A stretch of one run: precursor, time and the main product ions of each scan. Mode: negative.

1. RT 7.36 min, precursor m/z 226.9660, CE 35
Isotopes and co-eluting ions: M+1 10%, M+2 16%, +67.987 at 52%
mz:213.9340 ab:15,
mz:162.9984 ab:54,
mz:158.9780 ab:42,
mz:142.9920 ab:100,
mz:130.9832 ab:98,
mz:128.1544 ab:16,
mz:112.9127 ab:14,
mz:102.9882 ab:56,
mz:92.9955 ab:83,
mz:57.0430 ab:19

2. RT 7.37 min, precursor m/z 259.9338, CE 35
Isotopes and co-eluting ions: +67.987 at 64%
mz:221.8415 ab:22,
mz:191.9459 ab:60,
mz:163.9512 ab:20,
mz:154.9917 ab:23,
mz:70.9275 ab:19,
mz:63.0355 ab:17,
mz:61.9881 ab:100,
mz:51.9964 ab:16

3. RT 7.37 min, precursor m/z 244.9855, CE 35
mz:180.9889 ab:100,
mz:175.8022 ab:25,
mz:109.1261 ab:25,
mz:100.9849 ab:26,
mz:61.9879 ab:50

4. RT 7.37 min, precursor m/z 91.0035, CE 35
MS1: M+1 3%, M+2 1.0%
mz:82.1401 ab:87,
mz:60.7189 ab:100,
mz:51.7458 ab:86

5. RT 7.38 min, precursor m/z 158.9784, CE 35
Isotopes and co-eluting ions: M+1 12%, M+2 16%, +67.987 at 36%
mz:134.8528 ab:8,
mz:130.9833 ab:60,
mz:127.0325 ab:8,
mz:102.9884 ab:100,
mz:96.0113 ab:8,
mz:86.9933 ab:12,
mz:78.9501 ab:9,
mz:68.9954 ab:8,
mz:62.8867 ab:8

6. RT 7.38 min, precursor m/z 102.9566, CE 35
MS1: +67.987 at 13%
mz:100.2177 ab:80,
mz:93.4367 ab:68,
mz:85.3324 ab:91,
mz:62.4806 ab:89,
mz:54.7974 ab:100

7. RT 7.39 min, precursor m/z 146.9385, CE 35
mz:61.9881 ab:100

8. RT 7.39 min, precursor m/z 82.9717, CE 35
mz:70.7966 ab:100,
mz:52.6254 ab:87,
mz:50.3347 ab:96

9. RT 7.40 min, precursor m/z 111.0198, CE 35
mz:111.0197 ab:100,
mz:101.2874 ab:76,
mz:97.8972 ab:67,
mz:84.1479 ab:70,
mz:57.2388 ab:85

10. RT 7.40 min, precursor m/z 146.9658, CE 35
mz:61.9881 ab:100

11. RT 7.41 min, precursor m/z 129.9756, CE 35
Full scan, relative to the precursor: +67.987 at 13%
mz:61.9881 ab:100

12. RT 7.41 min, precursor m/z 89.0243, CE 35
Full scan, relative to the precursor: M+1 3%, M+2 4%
mz:89.0240 ab:100,
mz:69.1692 ab:17,
mz:64.6272 ab:15,
mz:59.2980 ab:16,
mz:58.4851 ab:15,
mz:54.2239 ab:14

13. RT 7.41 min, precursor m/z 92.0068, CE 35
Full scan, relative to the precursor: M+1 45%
mz:81.3098 ab:100,
mz:79.8889 ab:94,
mz:78.4695 ab:92,
mz:50.0697 ab:88

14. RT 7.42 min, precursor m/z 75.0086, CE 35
mz:75.0082 ab:100,
mz:68.3659 ab:28,
mz:52.5859 ab:26,
mz:52.3911 ab:30

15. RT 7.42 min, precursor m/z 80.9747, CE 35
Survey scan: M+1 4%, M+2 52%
mz:55.3531 ab:100,
mz:53.7117 ab:80,
mz:53.5288 ab:77,
mz:52.3203 ab:77

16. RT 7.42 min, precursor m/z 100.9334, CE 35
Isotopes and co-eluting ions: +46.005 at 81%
mz:94.4453 ab:78,
mz:75.3493 ab:83,
mz:74.0674 ab:71,
mz:73.0566 ab:75,
mz:72.1607 ab:84,
mz:68.8555 ab:78,
mz:67.6062 ab:70,
mz:66.6536 ab:70,
mz:63.9704 ab:100,
mz:54.7519 ab:76

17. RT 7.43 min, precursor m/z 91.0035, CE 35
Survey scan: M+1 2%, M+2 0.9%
mz:86.2531 ab:100,
mz:80.5236 ab:92,
mz:75.1413 ab:100,
mz:73.2389 ab:97,
mz:69.0583 ab:98,
mz:63.9598 ab:88,
mz:53.1279 ab:91

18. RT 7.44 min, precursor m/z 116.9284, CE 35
mz:116.9281 ab:72,
mz:104.9506 ab:6,
mz:99.9254 ab:100,
mz:85.0242 ab:5,
mz:73.0291 ab:16,
mz:63.0073 ab:5,
mz:62.9689 ab:5,
mz:59.0561 ab:5

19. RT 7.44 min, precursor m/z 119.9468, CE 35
mz:103.0120 ab:6,
mz:79.9933 ab:5,
mz:78.9098 ab:5,
mz:75.9110 ab:8,
mz:65.9642 ab:5,
mz:61.9881 ab:100,
mz:54.0343 ab:6

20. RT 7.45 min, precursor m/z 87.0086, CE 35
mz:76.3444 ab:94,
mz:75.1653 ab:78,
mz:73.9786 ab:96,
mz:73.8602 ab:90,
mz:64.2612 ab:100,
mz:57.1658 ab:87

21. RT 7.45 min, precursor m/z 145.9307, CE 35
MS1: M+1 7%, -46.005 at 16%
mz:121.7885 ab:28,
mz:118.3624 ab:30,
mz:117.5827 ab:33,
mz:117.5783 ab:30,
mz:117.2449 ab:25,
mz:111.7791 ab:26,
mz:80.9953 ab:30,
mz:62.3701 ab:26,
mz:61.9879 ab:100

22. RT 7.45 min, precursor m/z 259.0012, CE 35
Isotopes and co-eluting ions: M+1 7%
mz:224.1848 ab:15,
mz:191.9449 ab:18,
mz:174.9984 ab:57,
mz:154.9922 ab:97,
mz:146.9382 ab:54,
mz:102.9485 ab:100,
mz:100.1140 ab:14,
mz:61.9879 ab:26,
mz:58.9585 ab:14

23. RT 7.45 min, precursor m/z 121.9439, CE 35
mz:93.5172 ab:14,
mz:92.6201 ab:16,
mz:84.1898 ab:15,
mz:82.8389 ab:16,
mz:79.8899 ab:17,
mz:66.0345 ab:14,
mz:61.9881 ab:100,
mz:51.3926 ab:16,
mz:51.3200 ab:14

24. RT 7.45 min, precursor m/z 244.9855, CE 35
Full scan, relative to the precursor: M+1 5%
mz:189.1614 ab:13,
mz:181.8110 ab:14,
mz:180.9889 ab:100,
mz:128.0799 ab:16,
mz:110.0743 ab:12,
mz:95.0455 ab:13,
mz:68.9954 ab:16,
mz:61.9879 ab:25,
mz:51.9918 ab:14

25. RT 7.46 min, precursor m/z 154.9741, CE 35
mz:134.1544 ab:21,
mz:110.9839 ab:100,
mz:69.9062 ab:22,
mz:66.9941 ab:79

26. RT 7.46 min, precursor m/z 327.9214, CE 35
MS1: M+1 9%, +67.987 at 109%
mz:323.9386 ab:21,
mz:312.6931 ab:20,
mz:305.2182 ab:19,
mz:215.8125 ab:23,
mz:191.9459 ab:96,
mz:150.0143 ab:22,
mz:149.9946 ab:23,
mz:149.9745 ab:21,
mz:113.9222 ab:18,
mz:61.9881 ab:100

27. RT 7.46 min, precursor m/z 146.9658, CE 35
mz:61.9881 ab:100

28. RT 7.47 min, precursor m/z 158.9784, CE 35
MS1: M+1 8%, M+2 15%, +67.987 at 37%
mz:148.9501 ab:8,
mz:146.8294 ab:8,
mz:130.9833 ab:70,
mz:123.0509 ab:10,
mz:119.1601 ab:9,
mz:102.9885 ab:100,
mz:68.9953 ab:23

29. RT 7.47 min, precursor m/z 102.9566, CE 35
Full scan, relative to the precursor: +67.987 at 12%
mz:93.9286 ab:88,
mz:84.4709 ab:91,
mz:82.3091 ab:95,
mz:74.7102 ab:92,
mz:72.3937 ab:100,
mz:68.7228 ab:82,
mz:59.5379 ab:80

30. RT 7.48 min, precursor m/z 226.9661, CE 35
mz:192.7908 ab:16,
mz:191.9641 ab:14,
mz:162.9984 ab:38,
mz:158.9779 ab:39,
mz:142.9922 ab:76,
mz:135.0814 ab:14,
mz:130.9833 ab:100,
mz:102.9882 ab:47,
mz:92.9954 ab:86

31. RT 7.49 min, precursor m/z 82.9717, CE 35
mz:69.9743 ab:88,
mz:62.6886 ab:100,
mz:57.6547 ab:98,
mz:52.4631 ab:89

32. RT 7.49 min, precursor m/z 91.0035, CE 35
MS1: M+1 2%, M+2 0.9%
mz:82.0062 ab:100,
mz:76.0215 ab:100,
mz:69.2837 ab:86

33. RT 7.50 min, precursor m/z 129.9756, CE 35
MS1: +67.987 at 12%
mz:61.9881 ab:100

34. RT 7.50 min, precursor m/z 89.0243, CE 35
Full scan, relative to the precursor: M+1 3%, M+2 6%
mz:89.0241 ab:100,
mz:87.2834 ab:14,
mz:85.1381 ab:15,
mz:79.5232 ab:15,
mz:70.1440 ab:14,
mz:66.1910 ab:15,
mz:56.8093 ab:16

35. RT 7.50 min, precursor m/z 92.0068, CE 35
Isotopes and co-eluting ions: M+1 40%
mz:86.5033 ab:100,
mz:80.9662 ab:90,
mz:67.4323 ab:91,
mz:61.1824 ab:84,
mz:50.3591 ab:87

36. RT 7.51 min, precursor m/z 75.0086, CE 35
mz:75.0083 ab:100

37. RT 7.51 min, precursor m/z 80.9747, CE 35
mz:65.3080 ab:93,
mz:64.4438 ab:86,
mz:62.2386 ab:100,
mz:52.5216 ab:84,
mz:51.4108 ab:82,
mz:50.9036 ab:84,
mz:50.7959 ab:77

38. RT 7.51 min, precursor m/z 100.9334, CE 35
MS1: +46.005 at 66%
mz:82.4464 ab:76,
mz:79.6802 ab:100,
mz:73.9543 ab:80,
mz:70.1823 ab:94,
mz:63.5457 ab:76,
mz:59.7941 ab:84,
mz:53.0203 ab:78,
mz:50.5568 ab:77

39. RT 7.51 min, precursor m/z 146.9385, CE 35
mz:61.9881 ab:100

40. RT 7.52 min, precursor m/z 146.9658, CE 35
mz:61.9881 ab:100

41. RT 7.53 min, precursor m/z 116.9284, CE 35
mz:116.9282 ab:76,
mz:107.9431 ab:6,
mz:99.9254 ab:100,
mz:73.0290 ab:18,
mz:59.0135 ab:6

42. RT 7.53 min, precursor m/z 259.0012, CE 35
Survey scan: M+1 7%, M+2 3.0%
mz:174.9985 ab:69,
mz:154.9921 ab:98,
mz:146.9385 ab:58,
mz:142.9910 ab:12,
mz:131.1675 ab:12,
mz:102.9485 ab:100,
mz:61.9880 ab:29,
mz:58.9585 ab:15

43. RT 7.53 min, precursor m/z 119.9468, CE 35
mz:112.6092 ab:7,
mz:112.5499 ab:7,
mz:103.2247 ab:7,
mz:93.1061 ab:7,
mz:72.6731 ab:7,
mz:67.8271 ab:7,
mz:61.9881 ab:100,
mz:58.9853 ab:6,
mz:56.7257 ab:7,
mz:51.8349 ab:7

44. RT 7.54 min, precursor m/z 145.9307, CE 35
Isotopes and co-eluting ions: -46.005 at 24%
mz:129.8742 ab:25,
mz:98.8565 ab:23,
mz:94.9145 ab:28,
mz:91.0599 ab:21,
mz:67.0615 ab:27,
mz:61.9879 ab:100

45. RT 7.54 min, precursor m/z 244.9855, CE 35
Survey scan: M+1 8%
mz:238.9483 ab:9,
mz:180.9891 ab:100,
mz:79.0226 ab:11,
mz:68.9952 ab:10,
mz:65.9410 ab:10

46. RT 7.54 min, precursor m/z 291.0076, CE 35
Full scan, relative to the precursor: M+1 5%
mz:262.9240 ab:17,
mz:233.0243 ab:16,
mz:207.0042 ab:31,
mz:186.9984 ab:100,
mz:166.9918 ab:59,
mz:130.0553 ab:16,
mz:117.0634 ab:16,
mz:116.9952 ab:43,
mz:104.0853 ab:17,
mz:60.9056 ab:16

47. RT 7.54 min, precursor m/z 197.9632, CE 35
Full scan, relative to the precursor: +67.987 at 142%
mz:180.6847 ab:3,
mz:139.4953 ab:3,
mz:129.9755 ab:6,
mz:125.5654 ab:3,
mz:125.4057 ab:3,
mz:73.5981 ab:3,
mz:61.9881 ab:100

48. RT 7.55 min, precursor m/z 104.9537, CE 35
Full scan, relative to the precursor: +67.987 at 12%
mz:82.9872 ab:87,
mz:60.9871 ab:100,
mz:58.4073 ab:85,
mz:56.9463 ab:87,
mz:56.3308 ab:92

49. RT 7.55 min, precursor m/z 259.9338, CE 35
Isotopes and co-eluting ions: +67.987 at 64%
mz:191.9458 ab:34,
mz:154.9921 ab:13,
mz:150.0084 ab:15,
mz:150.0014 ab:20,
mz:149.9732 ab:14,
mz:61.9881 ab:100

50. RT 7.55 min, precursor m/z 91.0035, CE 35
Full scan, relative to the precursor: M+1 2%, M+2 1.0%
mz:81.6316 ab:95,
mz:74.5585 ab:100,
mz:70.7410 ab:98

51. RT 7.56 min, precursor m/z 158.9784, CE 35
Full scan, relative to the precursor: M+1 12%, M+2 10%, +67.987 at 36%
mz:130.9834 ab:64,
mz:122.0254 ab:9,
mz:102.9884 ab:100,
mz:68.9954 ab:13

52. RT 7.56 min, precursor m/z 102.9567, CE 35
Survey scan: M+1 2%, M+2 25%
mz:86.7071 ab:100,
mz:82.4327 ab:83,
mz:78.7061 ab:80,
mz:61.3074 ab:78,
mz:59.0135 ab:85

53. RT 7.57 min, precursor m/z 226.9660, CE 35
mz:162.9983 ab:41,
mz:158.9780 ab:56,
mz:142.9922 ab:61,
mz:130.9834 ab:100,
mz:115.8915 ab:15,
mz:102.9884 ab:38,
mz:92.9954 ab:98,
mz:86.9934 ab:14

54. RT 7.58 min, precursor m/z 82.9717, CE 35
mz:76.9772 ab:84,
mz:74.0094 ab:98,
mz:71.0204 ab:83,
mz:62.9952 ab:88,
mz:59.9502 ab:88,
mz:57.0662 ab:89,
mz:56.9308 ab:81,
mz:54.9420 ab:100,
mz:54.0057 ab:84,
mz:50.0308 ab:85

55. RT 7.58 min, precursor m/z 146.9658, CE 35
mz:61.9881 ab:100

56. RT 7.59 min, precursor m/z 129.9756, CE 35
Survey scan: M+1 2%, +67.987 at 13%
mz:61.9881 ab:100

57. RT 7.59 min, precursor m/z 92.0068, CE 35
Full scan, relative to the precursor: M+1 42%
mz:87.4573 ab:91,
mz:84.7062 ab:92,
mz:83.5365 ab:81,
mz:79.4531 ab:100,
mz:51.6956 ab:86

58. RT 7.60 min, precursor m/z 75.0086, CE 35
mz:75.0083 ab:100,
mz:67.5103 ab:27,
mz:57.3323 ab:29

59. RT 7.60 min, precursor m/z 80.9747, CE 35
mz:71.8585 ab:100,
mz:68.9334 ab:92,
mz:67.9073 ab:92,
mz:67.3474 ab:95,
mz:59.4910 ab:94

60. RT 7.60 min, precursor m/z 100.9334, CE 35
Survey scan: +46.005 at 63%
mz:91.1957 ab:83,
mz:85.1022 ab:76,
mz:79.4728 ab:87,
mz:76.8412 ab:80,
mz:73.3372 ab:79,
mz:70.5675 ab:90,
mz:64.2113 ab:100

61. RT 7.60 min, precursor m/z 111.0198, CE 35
mz:68.0807 ab:79,
mz:64.1679 ab:100,
mz:55.3627 ab:78,
mz:54.8492 ab:85

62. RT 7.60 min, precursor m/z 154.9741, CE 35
mz:114.4893 ab:24,
mz:110.9839 ab:73,
mz:82.5819 ab:23,
mz:79.9917 ab:22,
mz:66.9941 ab:100,
mz:57.4141 ab:23

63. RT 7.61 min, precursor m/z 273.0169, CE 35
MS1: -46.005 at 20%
mz:255.0393 ab:38,
mz:189.0147 ab:37,
mz:158.9504 ab:43,
mz:150.0092 ab:37,
mz:150.0025 ab:55,
mz:108.9987 ab:39,
mz:101.8697 ab:39,
mz:92.9949 ab:46,
mz:61.9879 ab:100,
mz:61.9139 ab:38

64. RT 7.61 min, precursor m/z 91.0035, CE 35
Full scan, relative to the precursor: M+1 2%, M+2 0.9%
mz:89.2388 ab:95,
mz:74.0069 ab:100,
mz:54.4841 ab:92

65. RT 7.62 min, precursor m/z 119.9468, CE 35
mz:90.4391 ab:5,
mz:84.5183 ab:6,
mz:68.1202 ab:5,
mz:65.9304 ab:6,
mz:62.7662 ab:6,
mz:61.9881 ab:100,
mz:54.9478 ab:6,
mz:54.7067 ab:7,
mz:54.6873 ab:6

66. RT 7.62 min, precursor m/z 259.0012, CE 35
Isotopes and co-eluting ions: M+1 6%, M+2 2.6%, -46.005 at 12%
mz:246.9843 ab:12,
mz:181.8559 ab:12,
mz:174.9985 ab:65,
mz:163.9514 ab:13,
mz:154.9924 ab:100,
mz:146.9381 ab:60,
mz:102.9485 ab:72,
mz:102.9060 ab:13,
mz:61.9880 ab:26,
mz:58.9586 ab:18

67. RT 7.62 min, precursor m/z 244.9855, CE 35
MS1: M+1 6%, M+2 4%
mz:235.7396 ab:6,
mz:217.8846 ab:5,
mz:180.9891 ab:100,
mz:123.1178 ab:6,
mz:87.0601 ab:6,
mz:68.9953 ab:16,
mz:61.9879 ab:8

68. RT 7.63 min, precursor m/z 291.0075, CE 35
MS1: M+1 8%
mz:264.2456 ab:15,
mz:230.1698 ab:11,
mz:210.9823 ab:14,
mz:207.0036 ab:24,
mz:186.9982 ab:100,
mz:166.9920 ab:56,
mz:116.9953 ab:33,
mz:83.0279 ab:11,
mz:81.9017 ab:11,
mz:61.9879 ab:29

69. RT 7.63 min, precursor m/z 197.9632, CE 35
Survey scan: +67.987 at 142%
mz:173.5441 ab:8,
mz:129.9750 ab:5,
mz:97.5279 ab:3,
mz:83.8638 ab:3,
mz:61.9881 ab:100,
mz:57.2185 ab:3

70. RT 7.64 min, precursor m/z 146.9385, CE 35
mz:61.9881 ab:100

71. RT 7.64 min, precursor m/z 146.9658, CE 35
mz:61.9881 ab:100

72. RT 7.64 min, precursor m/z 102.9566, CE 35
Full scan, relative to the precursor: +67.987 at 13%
mz:95.2486 ab:100,
mz:78.3268 ab:87,
mz:78.1860 ab:81,
mz:74.9616 ab:100,
mz:65.1862 ab:93,
mz:59.0134 ab:93,
mz:56.1463 ab:85,
mz:53.8035 ab:81,
mz:52.6860 ab:90,
mz:52.1309 ab:86

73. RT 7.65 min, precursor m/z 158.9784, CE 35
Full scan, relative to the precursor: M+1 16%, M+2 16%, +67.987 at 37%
mz:130.9833 ab:84,
mz:102.9884 ab:100,
mz:86.9935 ab:11,
mz:68.9953 ab:22,
mz:67.8961 ab:11,
mz:60.0926 ab:11,
mz:58.9353 ab:10

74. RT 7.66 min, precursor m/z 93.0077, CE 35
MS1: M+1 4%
mz:65.2385 ab:80,
mz:62.4961 ab:83,
mz:50.5618 ab:100

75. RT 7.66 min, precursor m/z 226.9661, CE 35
mz:162.9984 ab:55,
mz:158.9851 ab:14,
mz:158.9779 ab:37,
mz:142.9921 ab:82,
mz:141.1191 ab:14,
mz:130.9833 ab:100,
mz:106.0959 ab:12,
mz:102.9882 ab:44,
mz:92.9955 ab:73

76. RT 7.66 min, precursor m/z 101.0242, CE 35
mz:65.5465 ab:83,
mz:57.9504 ab:78,
mz:55.3353 ab:99,
mz:51.6222 ab:100

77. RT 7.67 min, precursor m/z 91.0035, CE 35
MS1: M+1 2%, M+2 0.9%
mz:86.9921 ab:86,
mz:78.5810 ab:99,
mz:61.1531 ab:97,
mz:59.7760 ab:81,
mz:58.8648 ab:82,
mz:58.3797 ab:81,
mz:58.1550 ab:100,
mz:56.1026 ab:94,
mz:51.9564 ab:91,
mz:51.3920 ab:93

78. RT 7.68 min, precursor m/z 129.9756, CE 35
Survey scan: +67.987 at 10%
mz:61.9881 ab:100

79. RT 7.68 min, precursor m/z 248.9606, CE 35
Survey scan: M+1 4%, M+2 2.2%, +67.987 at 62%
mz:163.8530 ab:5,
mz:136.9093 ab:7,
mz:130.9741 ab:4,
mz:112.9853 ab:100,
mz:94.9202 ab:4,
mz:92.9195 ab:5,
mz:77.0745 ab:4,
mz:76.0573 ab:4,
mz:75.9138 ab:4

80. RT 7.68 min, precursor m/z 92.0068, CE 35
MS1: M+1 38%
mz:87.3814 ab:93,
mz:61.3482 ab:96,
mz:57.9566 ab:100,
mz:53.7741 ab:91,
mz:52.5780 ab:98

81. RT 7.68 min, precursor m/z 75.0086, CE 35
mz:75.0084 ab:100,
mz:73.3160 ab:26,
mz:70.5426 ab:27,
mz:67.7341 ab:30,
mz:54.6280 ab:31,
mz:50.4302 ab:30

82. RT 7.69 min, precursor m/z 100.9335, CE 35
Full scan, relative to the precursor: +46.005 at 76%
mz:90.5982 ab:100,
mz:83.1511 ab:99,
mz:73.6768 ab:93,
mz:70.4625 ab:91,
mz:62.1802 ab:100,
mz:59.4775 ab:93,
mz:54.3449 ab:88

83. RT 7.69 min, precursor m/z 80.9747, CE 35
mz:73.7121 ab:93,
mz:70.3202 ab:98,
mz:65.2897 ab:100,
mz:60.8619 ab:99,
mz:55.1085 ab:96

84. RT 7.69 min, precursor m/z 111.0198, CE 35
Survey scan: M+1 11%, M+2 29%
mz:79.9569 ab:100,
mz:79.0324 ab:74,
mz:55.1077 ab:65,
mz:51.2211 ab:87

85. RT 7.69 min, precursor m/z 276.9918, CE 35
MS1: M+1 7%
mz:192.9889 ab:100,
mz:182.9743 ab:10,
mz:150.0417 ab:11,
mz:150.0352 ab:13,
mz:150.0139 ab:11,
mz:150.0073 ab:16,
mz:150.0003 ab:16,
mz:79.0820 ab:10,
mz:61.9880 ab:23,
mz:60.0226 ab:11

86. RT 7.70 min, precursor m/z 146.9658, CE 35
mz:61.9881 ab:100

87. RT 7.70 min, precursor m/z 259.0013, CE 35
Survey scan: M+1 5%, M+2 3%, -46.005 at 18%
mz:248.8313 ab:12,
mz:204.7911 ab:13,
mz:196.8920 ab:13,
mz:174.9986 ab:91,
mz:154.9922 ab:100,
mz:146.9380 ab:55,
mz:102.9486 ab:61,
mz:61.9879 ab:32,
mz:59.0511 ab:12,
mz:58.9586 ab:19

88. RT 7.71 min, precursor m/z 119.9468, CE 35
mz:116.9268 ab:5,
mz:87.0310 ab:5,
mz:61.9881 ab:100,
mz:51.9407 ab:6

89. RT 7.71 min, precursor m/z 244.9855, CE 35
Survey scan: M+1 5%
mz:214.0854 ab:5,
mz:180.9889 ab:100,
mz:130.9919 ab:7,
mz:126.9021 ab:5,
mz:81.9598 ab:4,
mz:78.9372 ab:5,
mz:69.0666 ab:5,
mz:68.9952 ab:15,
mz:61.9879 ab:10

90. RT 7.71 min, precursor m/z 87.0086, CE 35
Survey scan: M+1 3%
mz:87.0084 ab:100,
mz:63.8245 ab:81,
mz:55.4588 ab:86

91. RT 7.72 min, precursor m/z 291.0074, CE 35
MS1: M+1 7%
mz:253.9371 ab:12,
mz:207.0051 ab:34,
mz:186.9985 ab:100,
mz:166.9920 ab:77,
mz:116.9952 ab:48,
mz:61.9879 ab:25,
mz:51.9523 ab:11

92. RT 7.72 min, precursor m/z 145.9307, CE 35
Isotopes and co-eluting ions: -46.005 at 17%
mz:116.7574 ab:21,
mz:103.2564 ab:24,
mz:92.2965 ab:21,
mz:74.1624 ab:23,
mz:73.1848 ab:19,
mz:63.1430 ab:19,
mz:61.9881 ab:100,
mz:59.9304 ab:20,
mz:53.0882 ab:18,
mz:50.7388 ab:20

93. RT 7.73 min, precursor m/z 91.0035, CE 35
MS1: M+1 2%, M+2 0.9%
mz:78.0219 ab:90,
mz:76.5295 ab:83,
mz:68.6562 ab:89,
mz:66.8930 ab:89,
mz:61.3988 ab:82,
mz:60.9885 ab:94,
mz:54.1843 ab:100

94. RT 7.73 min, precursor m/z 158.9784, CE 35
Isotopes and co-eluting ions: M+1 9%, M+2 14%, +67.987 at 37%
mz:130.9833 ab:76,
mz:102.9885 ab:100,
mz:100.1221 ab:10,
mz:68.9954 ab:17

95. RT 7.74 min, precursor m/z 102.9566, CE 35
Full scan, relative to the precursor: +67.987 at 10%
mz:97.8482 ab:89,
mz:97.1080 ab:87,
mz:95.3327 ab:87,
mz:94.4551 ab:97,
mz:90.7014 ab:78,
mz:87.0372 ab:99,
mz:76.4163 ab:100,
mz:66.7566 ab:89,
mz:54.4105 ab:100,
mz:53.2528 ab:93

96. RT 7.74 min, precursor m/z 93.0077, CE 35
mz:75.0354 ab:84,
mz:73.3487 ab:80,
mz:62.2409 ab:100,
mz:54.8505 ab:85,
mz:51.9997 ab:95,
mz:50.9014 ab:84

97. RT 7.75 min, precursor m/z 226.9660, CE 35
mz:162.9984 ab:40,
mz:158.9782 ab:38,
mz:142.9923 ab:90,
mz:130.9832 ab:100,
mz:102.9883 ab:39,
mz:92.9954 ab:84,
mz:86.9933 ab:13,
mz:61.9878 ab:11

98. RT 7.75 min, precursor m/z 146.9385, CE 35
mz:61.9881 ab:100

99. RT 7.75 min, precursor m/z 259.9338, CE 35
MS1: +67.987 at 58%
mz:191.9460 ab:54,
mz:174.9987 ab:24,
mz:163.9513 ab:20,
mz:154.9921 ab:29,
mz:150.0023 ab:20,
mz:149.9884 ab:17,
mz:149.9811 ab:17,
mz:103.8940 ab:15,
mz:61.9880 ab:100,
mz:55.0009 ab:15

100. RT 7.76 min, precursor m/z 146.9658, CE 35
mz:61.9881 ab:100

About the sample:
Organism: Vibrio cholerae
Acquired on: Thermo Fusion Orbitrap
Study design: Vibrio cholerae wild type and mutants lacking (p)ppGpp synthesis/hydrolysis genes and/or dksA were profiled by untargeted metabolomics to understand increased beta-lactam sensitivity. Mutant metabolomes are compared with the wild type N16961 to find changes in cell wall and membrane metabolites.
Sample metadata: strain: N16961 background; material: bacterial cells; method: rp neg; factor: mutanat; sample source: Bacterial origin
Dataset: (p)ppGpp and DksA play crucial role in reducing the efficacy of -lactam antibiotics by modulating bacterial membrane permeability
